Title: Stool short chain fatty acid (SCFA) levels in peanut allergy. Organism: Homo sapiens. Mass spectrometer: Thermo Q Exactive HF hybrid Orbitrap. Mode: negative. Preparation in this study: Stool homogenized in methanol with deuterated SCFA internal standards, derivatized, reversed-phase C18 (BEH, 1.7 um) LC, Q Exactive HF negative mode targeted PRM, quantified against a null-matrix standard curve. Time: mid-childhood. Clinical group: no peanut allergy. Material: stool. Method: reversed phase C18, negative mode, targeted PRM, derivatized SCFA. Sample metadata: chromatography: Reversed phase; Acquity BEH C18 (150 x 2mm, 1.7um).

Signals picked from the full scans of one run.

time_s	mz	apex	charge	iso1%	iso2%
350	416.8477	9.3e3	-	-	-
350	389.8925	7.6e3	-	-	-
350	199.0586	7.3e3	-	-	-
350	178.9937	6.9e3	-	-	-
350	168.9054	6.1e3	-	-	-
350	158.8924	5.4e3	-	-	-
350	327.9746	1.6e4	-	-	-
350	447.1775	1.2e4	-	-	-
350	254.9268	8.7e3	-	-	-
350	189.0530	8.3e3	-	-	-
350	271.9250	7.7e3	-	-	-
350	489.8306	7.6e3	-	-	-
350	384.8758	6.5e3	-	-	-
350	390.8927	6.1e3	-	-	-
350	398.8874	5.8e3	-	-	-
350	305.0647	3.4e4	-	-	-
350	401.1717	2.5e4	-	-	-
350	377.8446	8.0e3	-	-	-
350	187.8733	7.2e3	-	-	-
350	294.9154	7.0e3	-	-	-
350	365.9030	5.5e3	-	-	-
351	399.9207	1.5e4	-	-	-
351	276.9227	8.3e3	-	-	-
351	384.8632	7.9e3	-	-	-
351	464.1676	6.3e3	-	-	-
351	292.9095	1.5e4	-	-	-
351	166.0135	5.6e3	-	-	-
351	320.9043	1.2e4	-	-	-
351	222.8860	6.9e3	-	-	-
351	292.8708	5.9e3	-	-	-
351	291.8658	5.8e3	-	-	-
352	205.8396	1.9e4	-	-	-
352	375.8443	1.8e4	-	-	-
352	174.9154	2.1e4	-	-	-
352	309.8707	1.5e4	-	-	-
352	369.8615	1.4e4	-	-	-
352	250.1453	1.4e4	-	-	-
352	324.8594	1.1e4	-	-	-
352	190.8881	1.0e4	-	-	-
352	324.8829	9.9e3	-	-	-
352	244.9399	9.0e3	-	-	-
352	209.9189	6.5e3	-	-	-
352	171.0195	6.4e3	-	-	-
352	222.9196	6.3e3	-	-	-
352	151.0118	6.3e3	-	-	-
352	356.9248	5.7e3	-	-	-
352	475.8607	5.4e3	-	-	-
352	326.8551	5.2e3	-	-	-
352	199.8992	1.2e4	-	-	-
352	300.9325	8.2e3	-	-	-
352	343.8943	7.9e3	-	-	-
352	377.8583	6.8e3	-	-	-
352	220.9129	5.5e3	-	-	-
352	155.0707	5.1e3	-	-	-
352	293.8854	1.7e4	-	-	-
352	294.9856	1.4e4	-	-	-
352	188.9073	8.5e3	-	-	-
352	411.8557	6.2e3	-	-	-
352	233.9106	5.7e3	-	-	-
353	210.9835	1.5e4	-	-	-
353	401.9264	1.0e4	-	-	-
353	392.8704	6.0e3	-	-	-
353	237.9563	5.5e3	-	-	-
353	199.8991	1.4e4	-	-	-
353	288.9015	5.7e3	-	-	-
353	351.0954	6.7e3	-	-	-
353	218.9634	6.6e3	-	-	-
353	230.7665	6.0e3	-	-	-
353	183.9128	5.7e3	-	-	-
353	227.9669	6.8e3	-	-	-
353	327.9075	5.9e3	-	-	-
353	217.1082	5.8e3	-	-	-
353	305.0898	5.6e3	-	-	-
353	401.8834	5.5e3	-	-	-
354	252.0993	9.8e3	-	-	-
354	180.8130	9.5e3	-	-	-
354	207.9842	7.5e3	-	-	-
354	168.9056	6.3e3	-	-	-
354	240.9250	5.9e3	-	-	-
354	187.8885	7.3e3	-	-	-
354	345.8649	6.5e3	-	-	-
354	169.0501	8.0e3	-	-	-
354	325.9071	6.6e3	-	-	-
355	295.8823	6.9e3	-	-	-
355	363.8767	5.6e3	-	-	-
355	334.8812	7.8e3	-	-	-
355	301.0312	6.3e3	-	-	-
355	164.9988	5.8e3	-	-	-
355	189.0166	5.3e3	-	-	-
355	365.8900	9.3e3	-	-	-
355	177.9518	5.9e3	-	-	-
355	270.9491	5.5e3	-	-	-
356	400.9102	6.7e3	-	-	-
356	423.8439	6.4e3	-	-	-
356	369.9226	6.0e3	-	-	-
356	174.9134	1.7e4	-	-	-
356	235.8602	1.0e4	-	-	-
356	352.8729	9.5e3	-	-	-
356	366.9314	8.1e3	-	-	-
356	323.9010	7.6e3	-	-	-
